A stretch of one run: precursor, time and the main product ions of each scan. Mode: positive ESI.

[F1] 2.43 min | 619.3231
#m/z (Th), height [%]
244.1617, 100
342.1592, 28
391.2324, 21
376.1842, 18
217.1258, 15
201.1048, 14
104.0501, 14
488.2975, 14
129.0995, 13
226.1457, 12
358.1628, 12
489.2805, 11
229.1046, 11
70.0658, 10
227.1027, 10
419.1859, 10
147.1109, 9
120.0821, 9
199.0952, 8
377.1669, 8
245.1635, 7
239.1210, 7

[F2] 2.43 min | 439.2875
#m/z (Th), height [%]
211.1429, 100
229.1535, 82
326.2115, 73
183.1480, 63
86.0945, 15
327.2192, 11
212.1443, 10
230.1574, 10
213.1182, 9
184.1562, 8
208.1141, 8
116.0767, 7
324.2333, 7
345.1864, 6
351.1331, 6
245.1314, 6
226.1033, 5
328.1979, 5
70.0687, 5
138.0935, 5
185.0893, 5
136.0637, 5

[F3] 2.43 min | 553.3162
#m/z (Th), height [%]
229.1549, 100
230.1139, 57
212.1017, 51
325.1883, 40
309.1475, 39
343.1998, 21
267.1290, 21
244.1301, 21
440.2496, 19
211.1389, 18
326.1872, 15
184.1085, 14
310.1489, 12
308.1631, 10
183.1494, 10
195.0756, 10
213.0960, 10
136.0711, 9
281.1549, 9
209.1176, 8
414.9498, 8
245.1141, 7

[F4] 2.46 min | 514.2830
#m/z (Th), height [%]
229.1501, 100
215.1362, 13
244.1337, 11
213.1185, 10
230.1594, 10
415.2187, 10
159.0852, 9
142.0838, 9
187.0950, 8
287.0523, 8
351.6937, 8
270.1318, 7
229.2261, 7
321.1409, 7
211.1112, 7
366.1881, 7
454.6930, 7
70.0688, 6
143.9207, 6
188.0730, 6
212.1141, 6
225.0897, 6

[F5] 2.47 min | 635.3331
#m/z (Th), height [%]
314.1720, 100
217.1175, 65
296.1572, 24
315.1721, 22
391.2358, 20
360.1877, 17
244.1300, 16
70.0672, 16
195.1185, 15
245.1272, 14
277.0920, 14
213.1235, 12
341.1641, 12
183.1490, 11
247.1646, 11
322.1783, 11
196.0634, 11
209.0938, 11
116.0695, 10
229.1456, 10
316.1562, 10
98.0612, 10

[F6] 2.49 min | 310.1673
#m/z (Th), height [%]
244.1631, 100
217.1333, 41
120.0874, 19
70.0649, 18
147.1163, 17
209.1295, 16
300.1756, 16
218.1371, 14
181.0987, 13
134.0928, 11
193.1116, 10
148.1068, 9
248.1037, 9
308.0386, 9
137.0241, 9
227.1415, 8
155.0393, 8
282.1490, 8
114.0527, 7
104.0546, 7
84.0791, 7
127.0865, 7

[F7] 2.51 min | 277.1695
#m/z (Th), height [%]
167.0840, 100
195.0754, 84
70.0677, 73
183.1490, 64
184.1062, 63
212.1030, 43
86.0985, 40
211.1456, 36
150.0560, 35
220.1435, 34
122.0586, 34
239.1434, 33
125.0733, 31
229.1593, 22
168.0787, 20
230.1121, 20
263.1386, 19
267.1392, 19
262.1550, 17
98.0612, 16
115.0850, 14
169.1066, 13

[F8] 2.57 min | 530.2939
#m/z (Th), height [%]
229.1528, 100
127.0870, 24
155.0787, 18
245.1259, 13
383.2271, 13
230.1600, 13
120.0777, 12
217.1335, 11
286.1697, 11
284.1307, 10
128.0925, 9
213.1271, 7
270.1380, 6
158.1339, 5
287.0954, 5
360.1834, 5
295.0337, 5
399.1952, 5
149.1907, 5
184.1564, 5
210.7608, 4
431.1785, 4

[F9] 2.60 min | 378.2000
#m/z (Th), height [%]
229.1522, 100
167.0786, 58
212.1023, 52
175.0701, 51
203.0652, 34
86.0953, 32
239.1404, 31
184.1068, 28
70.0672, 27
157.0605, 25
309.1465, 25
201.1226, 19
125.0693, 17
213.1088, 14
115.0535, 13
130.0529, 13
230.1599, 12
288.1553, 12
195.0734, 10
120.0833, 10
71.0645, 9
292.1377, 9

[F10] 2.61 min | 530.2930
#m/z (Th), height [%]
229.1542, 100
286.1749, 18
230.1595, 16
155.0818, 15
127.0860, 13
120.0778, 10
245.1228, 9
284.1398, 8
240.1688, 7
217.1389, 6
393.2074, 6
383.2400, 6
183.1489, 6
246.1199, 6
270.1385, 5
268.1539, 5
227.0931, 4
336.6885, 4
132.1002, 4
138.0633, 4
225.0995, 4
292.1290, 4

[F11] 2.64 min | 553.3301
#m/z (Th), height [%]
229.1543, 100
326.2071, 91
230.1583, 22
211.1387, 18
200.1399, 18
212.1050, 13
201.1274, 11
183.1388, 9
327.2084, 9
342.1371, 8
325.1745, 8
309.1397, 8
228.1288, 7
125.0684, 7
244.1339, 7
167.1184, 7
310.1680, 6
426.6775, 6
354.1608, 5
245.1010, 5
440.2334, 5
236.0356, 5

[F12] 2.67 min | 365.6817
#m/z (Th), height [%]
244.1630, 100
167.0810, 57
217.1307, 34
226.1560, 26
209.1238, 16
147.1097, 13
120.0796, 12
245.1371, 9
130.0890, 9
218.1349, 7
199.1030, 7
254.1340, 7
116.0765, 7
104.0515, 7
110.0721, 6
70.0665, 6
112.0738, 6
241.0663, 6
84.0561, 6
259.1374, 6
264.1411, 5
306.0954, 5

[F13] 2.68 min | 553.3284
#m/z (Th), height [%]
229.1521, 100
326.2087, 83
327.2040, 39
439.1909, 30
230.1541, 16
201.1234, 14
357.2144, 11
211.1439, 10
348.3670, 10
440.2190, 9
284.1336, 8
98.0613, 7
86.0927, 7
129.0993, 7
85.1021, 7
141.1132, 7
244.1452, 7
370.1720, 7
275.1377, 6
292.1182, 6
364.1872, 6
423.1826, 6

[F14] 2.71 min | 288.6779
#m/z (Th), height [%]
110.0716, 100
178.1347, 55
223.1556, 36
161.1059, 21
251.1543, 18
179.1316, 16
116.0698, 16
138.0623, 16
224.1706, 13
86.0987, 11
70.0637, 10
117.0815, 10
69.0696, 10
171.0105, 9
178.0480, 9
210.0776, 8
130.0499, 8
132.0272, 8
137.0693, 8
182.1471, 8
143.0965, 8
145.0474, 8

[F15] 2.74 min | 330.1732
#m/z (Th), height [%]
217.1320, 100
169.0959, 94
120.0802, 82
298.1555, 72
141.1022, 66
245.1304, 61
270.1614, 35
199.1104, 31
123.0948, 26
183.1130, 24
227.1029, 22
271.1624, 21
102.0523, 20
118.0886, 18
137.0659, 18
151.0832, 17
218.1414, 17
72.0798, 16
84.0442, 15
299.1613, 15
152.0955, 15
70.0666, 14

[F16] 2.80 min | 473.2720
#m/z (Th), height [%]
229.1545, 100
217.1349, 41
245.1290, 20
183.1480, 10
230.1615, 10
263.1402, 7
227.1319, 6
301.8397, 6
195.0746, 5
428.4577, 5
332.6777, 5
156.1071, 5
360.1847, 5
309.1591, 4
120.0909, 4
149.0822, 4
225.1956, 4
470.2381, 4
211.1495, 4
214.0659, 4
124.1082, 4
199.1103, 4

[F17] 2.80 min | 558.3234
#m/z (Th), height [%]
263.1402, 100
360.1922, 100
361.1935, 17
264.1397, 13
167.0947, 8
217.1247, 7
187.0574, 7
171.1496, 7
265.1544, 7
229.1386, 6
330.0670, 6
147.0656, 6
136.0711, 5
270.1389, 5
195.1191, 5
199.1386, 5
126.0504, 5
347.0720, 5
357.1547, 5
153.0462, 4
333.1778, 4
223.1437, 4

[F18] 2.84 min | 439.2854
#m/z (Th), height [%]
229.1540, 100
326.2064, 55
183.1480, 39
211.1444, 19
70.0644, 19
98.0600, 17
327.2115, 16
230.1537, 15
86.0991, 13
328.2151, 10
126.0553, 9
233.1362, 7
137.0765, 5
136.0784, 4
167.1544, 4
364.6618, 4
212.1516, 4
302.1272, 4
345.6717, 4
347.1546, 4
155.1586, 4
184.1463, 4

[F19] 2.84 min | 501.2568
#m/z (Th), height [%]
230.1137, 100
155.0800, 63
337.2210, 63
213.0857, 59
183.1472, 51
136.0776, 40
261.1209, 34
408.1817, 33
231.1154, 29
301.1923, 25
365.2200, 25
245.1310, 24
246.1300, 23
204.1417, 21
229.1013, 20
233.1254, 18
218.1340, 17
338.2342, 15
214.0870, 14
243.1015, 13
70.0667, 12
217.1371, 12

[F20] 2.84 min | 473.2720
#m/z (Th), height [%]
229.1519, 100
217.1326, 30
245.1269, 15
230.1580, 12
263.1342, 11
70.0650, 11
120.0796, 11
218.1255, 8
347.6655, 8
376.2285, 8
183.1548, 7
383.1360, 7
178.0836, 7
244.1142, 7
373.2197, 7
188.0698, 7
307.1406, 7
84.0470, 6
339.7011, 6
155.0871, 6
469.7400, 6
342.0902, 6

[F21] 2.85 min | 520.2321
#m/z (Th), height [%]
475.7211, 100
476.7300, 69
391.6815, 65
476.2202, 43
394.1989, 41
359.6633, 26
380.1791, 24
511.7183, 24
394.6917, 22
264.1318, 20
407.1953, 20
463.1921, 20
422.1999, 18
371.1784, 18
345.6663, 17
365.2098, 17
392.1707, 17
395.9931, 16
430.6898, 16
217.1324, 15
430.1716, 15
136.0782, 15

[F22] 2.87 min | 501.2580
#m/z (Th), height [%]
230.1135, 100
261.1203, 32
183.1477, 29
337.2236, 28
155.0819, 23
229.0984, 22
213.0871, 21
245.1311, 19
252.1372, 18
233.1277, 18
136.0747, 15
217.1336, 14
301.1901, 14
329.1895, 12
70.0683, 10
184.0768, 10
399.1956, 9
415.1996, 9
338.2234, 9
204.1384, 8
408.1955, 8
120.0832, 8

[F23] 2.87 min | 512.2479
#m/z (Th), height [%]
136.0768, 100
217.1354, 60
233.1312, 43
359.1987, 37
230.1160, 30
155.0772, 23
393.2076, 23
261.1250, 22
119.0482, 19
239.0951, 19
338.2226, 18
394.2067, 18
503.2635, 17
383.1707, 17
206.0775, 16
293.1324, 15
335.8120, 15
93.0402, 15
147.0423, 15
246.1301, 15
70.0689, 14
189.0851, 14

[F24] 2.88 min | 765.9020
#m/z (Th), height [%]
229.1550, 100
155.0810, 22
530.2994, 15
337.2228, 12
594.3290, 11
365.2127, 9
217.1298, 8
399.2022, 6
183.1521, 6
302.1497, 5
127.0850, 5
376.2211, 5
531.3000, 5
377.2397, 4
284.1337, 4
252.1314, 4
245.1233, 4
211.1442, 3
240.1669, 3
512.2819, 3
484.2829, 3
233.1240, 3

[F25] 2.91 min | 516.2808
#m/z (Th), height [%]
516.2855, 100
430.1874, 11
144.0816, 10
259.0657, 10
288.1446, 10
216.0969, 9
514.2069, 9
217.1852, 9
271.1243, 9
511.7188, 9
395.1692, 8
137.0766, 8
379.6630, 8
388.6957, 8
309.1700, 8
167.0987, 8
189.0589, 7
231.1260, 7
315.1839, 7
349.1292, 7
434.2291, 7
337.1801, 7

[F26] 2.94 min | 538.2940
#m/z (Th), height [%]
538.3019, 100
535.2903, 15
70.0689, 13
310.1459, 8
350.1660, 8
270.1535, 8
338.1641, 8
144.0817, 7
187.0637, 7
400.7004, 7
308.1175, 7
464.7663, 7
322.2133, 7
229.1556, 7
358.1670, 7
89.0630, 6
169.0930, 6
326.2332, 6
344.1330, 6
337.2201, 6
424.4558, 6
124.0371, 6

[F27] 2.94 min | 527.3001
#m/z (Th), height [%]
229.1544, 100
155.0819, 30
127.0846, 27
245.1302, 8
284.1338, 8
169.1318, 8
213.1140, 7
340.1361, 7
292.1293, 7
217.1383, 7
257.2428, 6
262.1218, 6
328.0894, 6
72.0857, 6
199.1731, 6
411.1926, 6
308.6771, 5
365.0638, 5
406.6683, 5
488.2373, 5
197.1274, 5
227.1509, 5

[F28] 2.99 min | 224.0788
#m/z (Th), height [%]
179.0588, 100
207.0538, 34
180.0637, 28
197.0745, 17
208.0533, 9
181.0771, 9
178.0414, 8
115.0558, 7
166.9589, 7
157.0143, 6
128.0443, 6
152.0498, 6
196.0819, 5
130.0427, 5
163.0779, 5
129.0415, 4
150.0410, 4
153.0519, 4
171.0439, 4

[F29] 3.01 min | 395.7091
#m/z (Th), height [%]
136.0728, 100
217.1346, 86
261.1205, 62
245.1281, 42
233.1228, 41
147.0484, 38
229.1525, 38
120.0779, 32
70.0665, 27
155.0803, 26
302.1419, 25
390.1899, 21
127.0879, 15
286.1755, 13
290.1456, 12
363.1771, 12
137.0737, 11
183.2251, 11
230.1580, 11
257.1252, 10
267.0569, 10
91.0581, 10

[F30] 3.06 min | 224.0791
#m/z (Th), height [%]
179.0598, 100
207.0555, 35
208.0584, 13
197.0760, 11
166.1031, 8
180.0661, 8
116.0628, 7
152.0497, 7
120.1076, 6
130.0424, 6
196.0979, 6
145.1009, 5
153.0381, 4
195.0921, 4
207.1310, 4
171.0520, 4
155.0633, 4

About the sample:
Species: Pseudomonas aeruginosa
Mass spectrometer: microTOF LC
Genotype: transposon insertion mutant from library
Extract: ethyl acetate/methanol
Strain: PA14
Title: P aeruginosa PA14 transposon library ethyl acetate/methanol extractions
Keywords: proteomics
Repository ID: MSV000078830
